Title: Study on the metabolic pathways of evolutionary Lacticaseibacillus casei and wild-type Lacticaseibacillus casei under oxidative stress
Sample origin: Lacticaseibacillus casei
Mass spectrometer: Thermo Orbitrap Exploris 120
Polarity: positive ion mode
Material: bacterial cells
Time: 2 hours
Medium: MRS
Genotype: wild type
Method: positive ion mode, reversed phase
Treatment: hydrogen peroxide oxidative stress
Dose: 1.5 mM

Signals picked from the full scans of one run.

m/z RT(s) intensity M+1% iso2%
71.0291 30 1.2e7 - -
100.0756 30 1.2e7 - -
185.1032 30 2.9e6 - -
255.9383 30 2.6e6 - -
95.5452 30 2.5e6 - -
86.0964 30 8.5e6 - -
272.9416 30 4.0e6 - -
110.5415 30 3.8e6 - -
246.1323 30 2.9e6 20 -
244.9467 30 2.8e6 - -
271.9160 30 2.8e6 - -
91.5423 30 2.5e6 - -
154.0361 30 1.9e6 - -
84.0112 31 3.3e6 - -
207.1107 31 2.1e6 - -
89.5449 31 2.0e6 - -
97.9913 31 1.1e7 - -
109.5215 31 9.7e6 - -
75.0323 31 4.6e6 - -
84.0375 31 4.0e6 - -
195.6208 31 3.1e6 - -
95.5455 31 2.9e6 - -
71.5294 31 2.3e6 - -
72.0091 31 2.2e6 - -
79.0179 31 1.4e7 - -
84.9597 31 1.4e7 - -
270.9195 31 1.1e7 - -
254.9419 31 9.8e6 - -
257.9770 31 9.4e6 18 -
295.9685 31 8.6e6 - -
280.9931 31 7.8e6 17 15
143.9968 31 7.2e6 - -
112.9668 31 6.8e6 - -
100.0243 31 5.9e6 - -
216.9505 31 5.3e6 - -
198.9400 31 5.2e6 - -
272.9524 31 5.1e6 21 20
77.5003 31 3.9e6 - -
99.5311 31 3.8e6 - -
169.0457 31 3.6e6 - -
214.9176 31 3.4e6 - -
129.0200 31 3.3e6 - -
263.9330 31 2.9e6 - -
213.6139 31 2.7e6 - -
127.0027 31 2.6e6 - -
139.0178 31 2.5e6 - -
124.0861 31 2.4e6 - -
209.6240 31 2.4e6 - -
229.8930 31 2.1e6 - -
353.9470 31 2.1e6 - -
311.9460 31 2.1e6 - -
86.0964 31 1.2e7 6 -
91.0275 31 9.5e6 - -
255.9446 31 7.3e6 - -
102.5527 31 6.2e6 - -
102.5355 31 4.8e6 - -
124.0411 31 3.8e6 - -
149.9528 31 3.6e6 - -
72.0279 31 3.3e6 - -
84.0113 31 3.2e6 - -
70.5142 31 2.6e6 - -
131.0815 31 2.3e6 - -
158.9723 31 2.3e6 - -
111.0391 31 2.3e6 - -
138.5107 31 2.1e6 - -
84.0807 32 1.3e7 12 -
94.5468 32 9.3e6 - -
103.1229 32 7.3e6 - -
82.0191 32 4.4e6 - -
142.5895 32 3.7e6 - -
89.5098 32 3.7e6 - -
92.5223 32 3.2e6 - -
133.5842 32 3.0e6 - -
181.5998 32 2.4e6 - -
218.1499 32 1.3e7 12 -
102.5707 32 9.5e6 - -
109.5216 32 8.9e6 - -
234.1448 32 8.3e6 9 -
109.5786 32 7.8e6 - -
261.1557 32 4.8e6 11 -
117.5761 32 4.6e6 - -
190.9793 32 4.3e6 - -
124.5839 32 4.0e6 - -
124.0863 32 3.0e6 - -
115.5786 32 2.6e6 - -
138.0662 32 2.6e6 - -
182.9023 32 2.6e6 - -
192.9762 32 2.5e6 - -
278.1348 32 2.4e6 - -
258.1447 32 2.3e6 - -
153.0946 32 2.0e6 - -
181.6053 32 2.0e6 - -
266.1611 32 1.9e6 - -
163.1077 32 1.4e7 9 -
116.0706 32 1.3e7 - -
213.0982 32 1.0e7 - -
265.1757 32 9.9e6 25 -
248.1605 32 6.7e6 - -
276.1554 32 6.6e6 - -
114.0606 32 5.6e6 - -
116.5738 32 5.1e6 - -
129.5761 32 5.0e6 - -
175.0895 32 4.0e6 - -
129.1023 32 4.0e6 - -
107.0527 32 3.7e6 - -
212.1030 32 3.4e6 - -
275.1714 32 3.4e6 - -
243.1088 32 3.3e6 - -
148.1103 32 3.0e6 - -
145.0972 32 3.0e6 - -
138.0893 32 2.9e6 - -
262.1507 32 2.7e6 - -
138.5814 32 2.1e6 - -
137.0759 32 2.0e6 - -
295.1500 32 1.3e7 12 4
146.0812 32 8.5e6 - -
121.0684 32 6.4e6 - -
227.1138 32 4.7e6 - -
115.0866 32 4.4e6 - -
241.1295 32 4.0e6 - -
168.0817 32 3.5e6 - -
246.1561 32 3.5e6 - -
262.1400 32 3.4e6 - -
325.1606 32 3.4e6 - -
333.1771 32 2.2e6 - -
123.5817 32 2.0e6 - -
215.0876 33 1.0e7 10 14
231.0652 33 6.9e6 - -
122.5864 33 2.8e6 - -
315.1879 33 2.7e6 - -
246.0406 33 2.1e6 - -
70.0652 33 2.0e6 - -
201.0722 33 2.0e6 - -
158.0924 33 3.6e6 - -
331.1476 33 6.9e6 - -
155.0792 33 1.9e6 - -
359.1648 34 3.6e6 - -
455.1580 34 3.1e6 - -
353.1296 34 2.7e6 - -
427.1516 34 2.5e6 18 -
185.0895 34 2.5e6 - -
443.1258 34 2.2e6 - -
365.1885 34 2.1e6 - -
327.0516 34 1.0e7 11 -
259.0641 34 9.2e6 9 -
178.0587 34 8.4e6 7 -
177.0610 34 2.9e6 - -
531.0139 34 2.7e6 - -
347.1217 34 2.5e6 - -
343.0255 34 1.2e7 9 6
189.1597 34 8.0e6 13 -
275.0380 34 7.3e6 8 -
411.0130 34 5.5e6 - -
358.9995 34 5.4e6 - -
395.0390 34 4.9e6 - -
479.0005 34 4.6e6 14 -
223.0245 34 4.0e6 - -
546.9879 34 3.8e6 - -
562.9616 34 3.6e6 - -
494.9744 34 3.5e6 - -
463.0265 34 3.3e6 - -
426.9869 34 3.1e6 - -
291.0120 34 2.6e6 - -
193.0349 34 2.6e6 - -
614.9753 34 2.5e6 - -
185.0686 34 2.3e6 - -
698.9367 34 2.1e6 - -
158.9641 34 1.2e7 - -
362.9265 34 7.7e6 5 -
216.0145 34 6.2e6 - -
200.0406 34 6.0e6 11 -
430.9138 34 5.1e6 - -
582.8629 34 5.0e6 - -
666.8245 34 4.5e6 - -
574.9943 34 4.4e6 - -
294.9390 34 4.1e6 - -
423.0451 34 3.4e6 - -
734.8121 34 3.2e6 - -
194.0327 34 2.9e6 - -
630.9493 34 2.4e6 - -
566.8889 34 2.1e6 - -
578.9353 34 2.1e6 - -
802.7991 34 2.0e6 - -
446.8878 35 1.2e7 8 8
310.9129 35 1.1e7 - -
202.0686 35 1.0e7 8 -
530.8493 35 9.0e6 9 17
371.0317 35 9.0e6 9 7
106.9506 35 8.5e6 - -
287.0703 35 8.3e6 8 -
478.8357 35 8.2e6 - -
410.8483 35 7.4e6 - -
355.0578 35 7.3e6 10 -
514.8753 35 7.3e6 - -
188.1757 35 7.3e6 11 -
598.8368 35 6.7e6 - -
546.8233 35 6.6e6 - -
387.0056 35 5.9e6 9 14
614.8109 35 5.0e6 - -
507.0066 35 4.9e6 9 -
439.0191 35 4.9e6 - -
682.7982 35 4.3e6 - -
494.8097 35 4.1e6 - -
590.9682 35 3.8e6 - -
522.9807 35 3.7e6 - -
491.0328 35 3.6e6 - -
454.9930 35 3.5e6 - -
650.8506 35 3.4e6 - -
498.9015 35 3.1e6 - -
750.7860 35 3.1e6 - -
698.7722 35 3.1e6 - -
658.9559 35 2.9e6 23 -
562.7972 35 2.9e6 - -
630.7847 35 2.8e6 - -
642.9821 35 2.6e6 - -
818.7735 35 2.3e6 - -
766.7594 35 2.3e6 - -
606.9421 35 2.2e6 - -
726.9434 35 2.1e6 - -
559.0204 35 2.0e6 - -
674.9296 35 2.0e6 - -
718.8379 35 2.0e6 - -
834.7478 35 1.9e6 - -
326.8868 35 1.2e7 - -
274.8733 35 1.2e7 - -
190.9119 35 8.4e6 - -
303.0443 35 6.7e6 9 -
251.0307 35 6.3e6 - -
179.0903 35 5.7e6 - -
342.8609 35 5.3e6 - -
124.9227 35 3.5e6 - -
319.0182 35 2.9e6 - -
276.8712 35 2.6e6 - -
426.8222 35 2.2e6 - -
218.0425 35 7.1e6 - -
349.2307 35 5.0e6 13 -
332.8529 35 4.6e6 - -
316.8789 35 4.3e6 - -
371.2128 35 3.3e6 - -
468.8277 35 2.8e6 - -
400.8402 35 2.5e6 - -
452.8539 35 2.4e6 - -
384.8664 35 2.3e6 - -
359.1533 35 2.3e6 - -
196.0482 35 2.0e6 - -
416.8140 35 2.0e6 - -
180.9039 36 1.4e7 - -
196.8779 36 1.2e7 - -
265.1118 36 5.8e6 - -
248.8914 36 5.6e6 - -
264.8653 36 4.3e6 - -
165.9877 36 3.8e6 - -
271.9520 36 3.1e6 - -
164.9300 36 3.1e6 - -
212.8518 36 3.1e6 - -
301.9627 36 3.1e6 - -
357.2497 36 2.8e6 - -
120.0032 36 2.7e6 - -
232.9174 36 2.4e6 - -
135.9772 36 2.4e6 - -
181.9616 36 2.3e6 - -
255.9780 36 2.2e6 - -
348.8268 36 2.0e6 - -
317.9366 36 2.0e6 - -
192.9986 36 6.2e6 - -
150.0138 36 3.0e6 - -
317.0599 36 2.8e6 - -
285.9677 36 2.5e6 - -
333.0340 36 2.3e6 - -
142.9481 36 8.3e6 - -
278.8808 36 8.1e6 - -
432.2216 36 6.7e6 - -
158.9220 36 6.6e6 - -
176.1161 36 6.4e6 - -
246.1811 36 5.3e6 11 -
177.0246 36 5.1e6 - -
178.0086 36 3.7e6 - -
174.8960 36 3.6e6 - -
294.8548 36 3.4e6 - -
193.9826 36 3.2e6 - -
295.0779 36 3.2e6 - -
123.5942 36 2.8e6 - -
189.1346 36 2.7e6 - -
287.2441 36 2.2e6 - -
219.0264 36 1.4e7 - -
155.0427 36 1.3e7 - -
323.0114 36 1.1e7 - -
329.1932 36 1.1e7 12 -
225.0981 36 8.7e6 - -
188.0351 36 7.5e6 - -
162.0761 36 6.8e6 - -
180.0866 36 6.5e6 - -
383.1160 36 6.1e6 - -
262.9068 36 5.5e6 - -
290.1458 36 5.3e6 - -
171.0167 36 5.1e6 - -
255.1450 36 5.0e6 - -
274.0897 36 4.9e6 - -
244.1655 36 4.8e6 12 -
261.1557 36 4.4e6 - -
192.0243 36 4.3e6 - -
361.1830 36 4.3e6 - -
204.0090 36 4.1e6 - -
260.0739 36 3.8e6 - -
303.1775 36 3.5e6 - -
318.1294 36 3.5e6 - -
347.1675 36 3.3e6 - -
238.0450 36 3.3e6 - -
224.1128 36 3.2e6 - -
126.0662 36 3.2e6 - -
319.1611 36 3.1e6 - -
304.1615 36 3.1e6 - -
290.0638 36 2.7e6 - -
136.5895 36 2.5e6 - -
226.0800 36 2.4e6 - -
347.2039 36 2.3e6 - -
163.0713 36 2.1e6 - -
88.0393 37 1.1e7 - -
274.1872 37 1.0e7 - -
380.0952 37 8.3e6 18 -
184.0727 37 6.8e6 - -
165.1001 37 6.4e6 17 -
204.0978 37 5.4e6 - -
216.1342 37 4.7e6 - -
117.1022 37 4.5e6 - -
689.2114 37 4.3e6 36 -
170.0422 37 4.0e6 - -
112.0505 37 3.6e6 - -
277.1394 37 3.6e6 - -
243.1448 37 3.0e6 - -
191.1138 37 2.9e6 - -
253.1291 37 2.7e6 - -
279.1548 37 2.5e6 - -
92.0592 37 2.5e6 - -
233.1244 37 2.4e6 - -
238.1291 37 2.3e6 - -
365.6955 37 2.3e6 - -
321.1404 37 2.3e6 - -
185.1283 37 2.0e6 - -
268.1025 37 1.4e7 10 -
295.1135 37 1.2e7 10 -
186.1236 37 1.1e7 12 -
250.0920 37 7.7e6 11 -
203.1502 37 5.5e6 - -
238.0920 37 5.3e6 - -
116.0342 37 4.9e6 - -
137.5972 37 3.7e6 - -
216.0630 37 3.5e6 - -
207.0974 37 2.8e6 - -
221.0767 37 2.8e6 - -
325.1606 37 2.1e6 - -
248.1128 37 1.3e7 13 -
132.0655 37 1.2e7 - -
191.0662 37 7.1e6 - -
159.0764 37 6.9e6 - -
814.2820 37 3.2e6 25 -
216.0865 37 3.0e6 - -
230.1498 37 2.8e6 - -
115.0866 37 1.4e7 6 -
189.0869 37 1.1e7 9 -
177.0869 37 8.7e6 - -
264.1077 37 8.7e6 - -
230.1134 37 8.2e6 - -
652.2299 37 5.3e6 25 -
248.0877 37 4.7e6 - -
74.0237 37 4.5e6 - -
527.1582 37 3.2e6 27 -
149.0267 37 3.0e6 - -
75.0263 37 2.9e6 - -
149.0575 37 2.9e6 - -
253.0932 37 2.8e6 - -
401.1237 37 2.4e6 - -
491.1795 37 2.2e6 - -
376.1459 37 2.2e6 - -
282.0870 38 4.6e6 25 -
247.1401 38 3.3e6 - -
239.1137 38 2.8e6 - -
594.2235 38 2.4e6 - -
264.1187 38 2.3e6 - -
238.1165 38 2.2e6 - -
270.1183 38 2.2e6 - -
338.1560 38 2.0e6 - -
88.0757 38 1.3e7 4 -
292.1026 38 8.8e6 13 -
244.1403 38 7.3e6 - -
229.1295 38 7.3e6 - -
231.6227 38 4.6e6 24 -
186.6156 38 4.2e6 - -
235.0924 38 9.9e6 11 -
490.1767 38 9.4e6 - -
203.1026 38 8.7e6 9 -
325.1129 38 8.3e6 13 -
70.0651 38 7.9e6 - -
390.1619 38 7.6e6 15 -
432.1711 38 6.2e6 19 -
259.1706 38 5.4e6 - -
187.0712 38 5.1e6 - -
193.6234 38 5.0e6 - -
603.1532 38 4.1e6 24 -
221.1131 38 3.9e6 - -
